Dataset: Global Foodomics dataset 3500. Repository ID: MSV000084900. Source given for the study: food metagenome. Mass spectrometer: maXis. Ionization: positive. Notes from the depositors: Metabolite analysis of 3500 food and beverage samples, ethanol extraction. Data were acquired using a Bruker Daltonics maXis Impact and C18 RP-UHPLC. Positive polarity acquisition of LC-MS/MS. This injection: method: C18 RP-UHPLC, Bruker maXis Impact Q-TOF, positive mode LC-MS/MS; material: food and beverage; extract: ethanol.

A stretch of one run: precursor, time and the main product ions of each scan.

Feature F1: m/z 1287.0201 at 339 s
489.2298 : 999 / 583.3163 : 655 / 1071.5392 : 323 / 227.0997 : 295 / 490.2344 : 286 / 340.1815 : 283 / 584.3193 : 270 / 541.2902 : 235 / 1072.5364 : 224 / 875.4561 : 183 / 263.1379 : 143 / 455.2590 : 140 / 935.5431 : 138 / 876.4587 : 134 / 312.1854 : 117 / 440.2447 : 116 / 491.2335 : 114 / 613.3254 : 114

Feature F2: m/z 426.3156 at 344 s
355.2588 : 999 / 356.2609 : 228 / 373.2723 : 104 / 247.1703 : 67 / 273.1798 : 53 / 213.1575 : 51 / 254.1967 : 50 / 185.1296 : 48 / 201.1630 : 43 / 245.1495 : 42

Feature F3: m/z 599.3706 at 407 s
311.1796 : 999 / 312.1840 : 183 / 308.2158 : 131

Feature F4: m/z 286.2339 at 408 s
86.0955 : 999 / 132.1009 : 539 / 155.1398 : 103 / 95.0846 : 88 / 87.0978 : 82 / 135.0408 : 79 / 240.2299 : 77 / 173.1137 : 56 / 151.0029 : 55

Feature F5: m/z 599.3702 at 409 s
311.1797 : 999 / 312.1830 : 169 / 308.2164 : 119

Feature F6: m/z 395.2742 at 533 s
395.2755 : 999 / 189.0027 : 216 / 173.1154 : 201 / 174.9878 : 138 / 148.9607 : 109 / 176.9951 : 94 / 173.0108 : 94 / 142.9962 : 89 / 257.2107 : 89 / 347.1899 : 89 / 152.9950 : 88 / 198.9992 : 86 / 329.1694 : 84 / 184.9823 : 75 / 186.9791 : 75 / 190.0085 : 72 / 150.9554 : 72 / 203.0200 : 72

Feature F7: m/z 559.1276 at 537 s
559.1267 : 999 / 357.0666 : 232 / 223.0614 : 210 / 301.0605 : 151 / 224.0633 : 146 / 225.0562 : 117 / 285.0064 : 114 / 299.0552 : 106 / 287.0078 : 86 / 358.0637 : 80 / 356.0691 : 73 / 286.0050 : 68 / 355.0653 : 63 / 227.0375 : 62 / 226.0528 : 59 / 281.0451 : 43 / 359.0593 : 40 / 283.0428 : 39

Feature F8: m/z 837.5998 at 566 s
437.2851 : 999 / 423.3058 : 284 / 438.2888 : 244 / 424.3100 : 74 / 327.2516 : 51 / 299.2205 : 41

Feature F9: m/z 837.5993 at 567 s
437.2853 : 999 / 423.3060 : 247 / 438.2881 : 240 / 184.0726 : 175 / 424.3121 : 70 / 439.2917 : 56 / 327.2523 : 54 / 435.3048 : 44 / 299.2209 : 42

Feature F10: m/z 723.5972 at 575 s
723.5977 : 999 / 595.5439 : 7 / 449.3247 : 6

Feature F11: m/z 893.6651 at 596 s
465.3159 : 999 / 451.3368 : 328 / 466.3213 : 272 / 452.3458 : 85 / 184.0729 : 56

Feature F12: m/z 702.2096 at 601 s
355.0686 : 999 / 299.0613 : 506 / 223.0623 : 416 / 359.0285 : 332 / 356.0700 : 320 / 371.0997 : 298 / 285.0081 : 280 / 357.0668 : 193 / 429.0876 : 149 / 360.0258 : 146 / 341.0191 : 111 / 281.0488 : 109 / 167.0535 : 107 / 225.0462 : 106 / 430.0880 : 97 / 224.0644 : 97 / 300.0617 : 97 / 445.1175 : 86

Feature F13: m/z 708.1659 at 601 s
708.1671 : 999 / 357.0681 : 140 / 356.0695 : 116 / 223.0612 : 101 / 355.0670 : 85 / 184.0732 : 70 / 287.0055 : 67 / 358.0650 : 66 / 477.3604 : 63 / 361.0292 : 57 / 299.0611 : 55

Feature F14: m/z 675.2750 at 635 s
507.3636 : 999 / 508.3678 : 351 / 184.0714 : 290 / 397.3327 : 124 / 577.5201 : 90 / 419.3177 : 69 / 509.3725 : 64 / 369.2972 : 51 / 398.3432 : 50 / 575.5048 : 45 / 505.3793 : 40

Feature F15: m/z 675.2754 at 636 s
507.3640 : 999 / 508.3701 : 315 / 184.0726 : 161 / 398.3387 : 55 / 369.2980 : 49 / 243.1578 : 46 / 397.3281 : 41

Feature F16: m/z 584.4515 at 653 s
243.1590 : 999 / 437.3611 : 710 / 409.3319 : 521 / 438.3650 : 220 / 244.1616 : 178 / 410.3357 : 176 / 265.2505 : 102 / 297.2047 : 101 / 99.0799 : 98 / 355.2825 : 88 / 558.0187 : 81 / 439.3702 : 80 / 271.1902 : 79 / 381.3029 : 69 / 247.2423 : 63 / 135.1161 : 61 / 127.1114 : 48

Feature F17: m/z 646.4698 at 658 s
646.4702 : 999 / 132.1008 : 359 / 291.1914 : 261 / 355.2823 : 209 / 557.4161 : 203 / 643.4549 : 176 / 263.1614 : 131 / 363.2131 : 123

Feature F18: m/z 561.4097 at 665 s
561.4123 : 999 / 559.5156 : 111 / 451.3725 : 107 / 310.3112 : 91 / 473.3583 : 59 / 257.1717 : 57 / 395.3174 : 52 / 282.2796 : 46 / 559.3801 : 36 / 293.1638 : 34 / 272.1910 : 34 / 452.3768 : 34 / 294.1707 : 33 / 409.3289 : 33

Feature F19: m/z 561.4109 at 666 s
561.4086 : 999 / 559.5195 : 218 / 451.3741 : 142 / 282.2777 : 120 / 257.1715 : 116 / 409.3298 : 85 / 559.4380 : 82 / 310.3094 : 80 / 285.2426 : 74 / 473.3611 : 71 / 452.3790 : 63 / 109.0999 : 57 / 137.1330 : 54 / 465.3914 : 53 / 279.1542 : 51 / 327.3498 : 50

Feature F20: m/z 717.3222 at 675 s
549.4106 : 999 / 550.4096 : 299 / 195.0877 : 114 / 147.0484 : 99 / 439.3706 : 94 / 299.2192 : 88 / 439.3973 : 84 / 461.3578 : 53 / 172.0351 : 52 / 715.5063 : 52

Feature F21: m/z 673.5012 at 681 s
673.5003 : 999 / 585.4469 : 91 / 319.2215 : 89 / 602.4455 : 88 / 291.1914 : 76 / 321.2390 : 51 / 355.2864 : 38 / 118.0858 : 33 / 417.2624 : 33 / 184.0732 : 33 / 586.4475 : 32 / 445.2951 : 26 / 265.1719 : 26 / 557.4120 : 25 / 407.3081 : 23

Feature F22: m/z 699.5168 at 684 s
699.5153 : 999 / 535.4310 : 93 / 317.2074 : 82 / 383.3151 : 69 / 419.2780 : 54 / 319.2244 : 48 / 611.4696 : 48 / 291.1894 : 39 / 697.5044 : 32 / 561.4449 : 31 / 563.4207 : 29 / 318.2087 : 27 / 471.3093 : 26 / 583.4268 : 26 / 527.3604 : 24 / 318.2454 : 23 / 118.0855 : 21 / 417.2584 : 21

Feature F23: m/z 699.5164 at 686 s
699.5158 : 999 / 291.1927 : 117 / 561.4494 : 116 / 317.2091 : 68 / 563.4235 : 62 / 611.4599 : 61 / 562.4470 : 43 / 471.3078 : 38 / 293.2073 : 37 / 583.4368 : 35 / 417.2697 : 34 / 319.2246 : 34 / 383.3137 : 32 / 697.5035 : 32 / 612.4636 : 31 / 409.3322 : 29 / 613.4743 : 29 / 628.4651 : 20

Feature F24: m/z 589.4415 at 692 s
589.4423 : 999 / 587.5469 : 119 / 479.4067 : 97 / 285.2049 : 71 / 395.3152 : 50 / 299.2192 : 42 / 155.1401 : 32 / 307.1886 : 32 / 321.2035 : 31 / 587.4704 : 29 / 501.3894 : 27 / 417.2907 : 26 / 480.4194 : 25 / 396.3234 : 23 / 586.4422 : 20

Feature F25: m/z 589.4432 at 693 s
589.4432 : 999 / 587.5460 : 154 / 479.4101 : 129 / 299.2233 : 96 / 285.2047 : 61 / 395.3139 : 60 / 501.3919 : 58 / 321.2040 : 53 / 587.4641 : 49 / 480.4106 : 37 / 155.1428 : 30 / 409.3310 : 30 / 95.0856 : 28 / 431.3157 : 26 / 410.3323 : 24 / 502.3864 : 23 / 141.1264 : 23

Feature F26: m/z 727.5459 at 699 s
727.5457 : 999 / 725.5275 : 174 / 685.4338 : 161 / 577.4382 : 156 / 686.4398 : 80 / 578.4423 : 67 / 293.2083 : 63 / 639.4896 : 53 / 173.0755 : 49 / 321.2381 : 47 / 447.3068 : 42 / 640.4945 : 35

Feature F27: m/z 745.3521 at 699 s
577.4437 : 999 / 578.4464 : 413 / 383.3130 : 111 / 579.4476 : 90 / 405.2997 : 70 / 743.5392 : 62 / 742.5389 : 58 / 411.3466 : 53 / 677.5234 : 44

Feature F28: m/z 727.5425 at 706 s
685.4344 : 999 / 686.4380 : 411 / 727.5468 : 206 / 687.4391 : 104

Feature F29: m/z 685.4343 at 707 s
685.4341 : 999 / 132.1027 : 13

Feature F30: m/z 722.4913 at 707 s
551.3272 : 999 / 607.3907 : 956 / 495.2655 : 797 / 663.4526 : 686 / 685.4338 : 682 / 552.3306 : 427 / 608.3942 : 412 / 664.4545 : 347 / 496.2684 : 330 / 439.2035 : 178 / 686.4341 : 149 / 553.3358 : 104 / 609.3973 : 98 / 665.4596 : 74 / 440.2078 : 65 / 497.2720 : 50

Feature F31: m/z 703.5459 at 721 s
703.5455 : 999 / 701.5299 : 391 / 531.3999 : 138 / 321.2390 : 98 / 383.3105 : 47 / 532.4025 : 43 / 132.1017 : 42 / 503.3746 : 38 / 135.0043 : 35 / 322.2483 : 31 / 447.3068 : 24 / 264.1632 : 23 / 533.4200 : 23 / 95.0836 : 21 / 509.4174 : 20

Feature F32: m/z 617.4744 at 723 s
617.4732 : 999 / 615.5776 : 672 / 615.4872 : 212 / 539.9974 : 107 / 313.2351 : 82 / 479.4100 : 61 / 558.0157 : 61 / 501.3942 : 47 / 335.2231 : 44

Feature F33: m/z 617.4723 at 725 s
617.4728 : 999 / 615.5782 : 505 / 615.4916 : 461 / 540.0080 : 228 / 313.2362 : 102 / 393.9784 : 67 / 558.0107 : 64 / 423.3450 : 62 / 335.2151 : 60 / 507.4474 : 57 / 477.9862 : 56 / 445.3257 : 52

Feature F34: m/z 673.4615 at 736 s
605.4750 : 999 / 606.4786 : 376 / 411.3495 : 93 / 607.4926 : 49 / 405.2923 : 48 / 155.1408 : 44 / 433.3224 : 41

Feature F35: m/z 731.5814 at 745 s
729.5642 : 999 / 731.5793 : 902 / 321.2378 : 98 / 319.2242 : 91 / 411.3454 : 75 / 291.1931 : 50

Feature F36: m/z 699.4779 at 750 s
631.4899 : 999 / 632.4922 : 436 / 633.4979 : 79 / 349.2381 : 73 / 521.4578 : 73 / 327.2525 : 65 / 543.4413 : 49

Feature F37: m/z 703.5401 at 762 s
701.5295 : 999 / 703.5482 : 833 / 599.5019 : 253 / 577.5203 : 233 / 549.4872 : 139 / 600.5049 : 130 / 571.4753 : 111 / 125.0200 : 111 / 578.5151 : 77 / 155.0663 : 68 / 446.3017 : 60 / 419.2841 : 60 / 409.3282 : 55

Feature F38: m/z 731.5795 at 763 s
731.5793 : 999 / 729.5639 : 167 / 321.2416 : 128 / 728.5472 : 53 / 411.3464 : 44 / 587.4634 : 41 / 503.3683 : 29 / 475.3401 : 28 / 559.4348 : 26 / 531.3969 : 24 / 447.3116 : 23

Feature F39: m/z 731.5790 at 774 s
731.5804 : 999 / 321.2399 : 118 / 729.5660 : 88 / 411.3510 : 46 / 447.3095 : 44 / 475.3382 : 42 / 322.2414 : 31 / 643.5190 : 27 / 615.4958 : 25 / 559.4294 : 23 / 293.2091 : 20 / 295.2247 : 19 / 644.5380 : 18 / 616.5016 : 17 / 323.2536 : 17 / 476.3485 : 15 / 425.3224 : 14 / 453.3562 : 14

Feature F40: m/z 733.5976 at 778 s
733.5937 : 999 / 731.5813 : 764 / 321.2414 : 97 / 411.3463 : 58 / 730.5721 : 55 / 477.3553 : 47 / 439.3722 : 33

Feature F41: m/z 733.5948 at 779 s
733.5939 : 999 / 731.5810 : 797 / 321.2396 : 99 / 323.2526 : 45 / 411.3495 : 43 / 447.3076 : 38 / 439.3795 : 37 / 295.2240 : 35 / 322.2451 : 33 / 293.2152 : 33 / 505.3925 : 32

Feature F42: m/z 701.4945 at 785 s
633.5094 : 999 / 634.5119 : 400 / 635.5135 : 176 / 439.3853 : 108 / 631.5259 : 48 / 383.3136 : 43 / 377.2694 : 40 / 461.3629 : 40

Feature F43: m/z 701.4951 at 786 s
633.5067 : 999 / 634.5089 : 438 / 461.3598 : 101 / 635.5093 : 95 / 439.3833 : 94 / 355.2843 : 53 / 405.2987 : 47 / 383.3191 : 44 / 467.4132 : 43

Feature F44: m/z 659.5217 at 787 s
659.5231 : 999 / 355.2850 : 143 / 465.3958 : 132 / 515.3995 : 66 / 493.4314 : 65 / 155.1438 : 51 / 487.3800 : 50 / 466.4023 : 48 / 657.3739 : 46
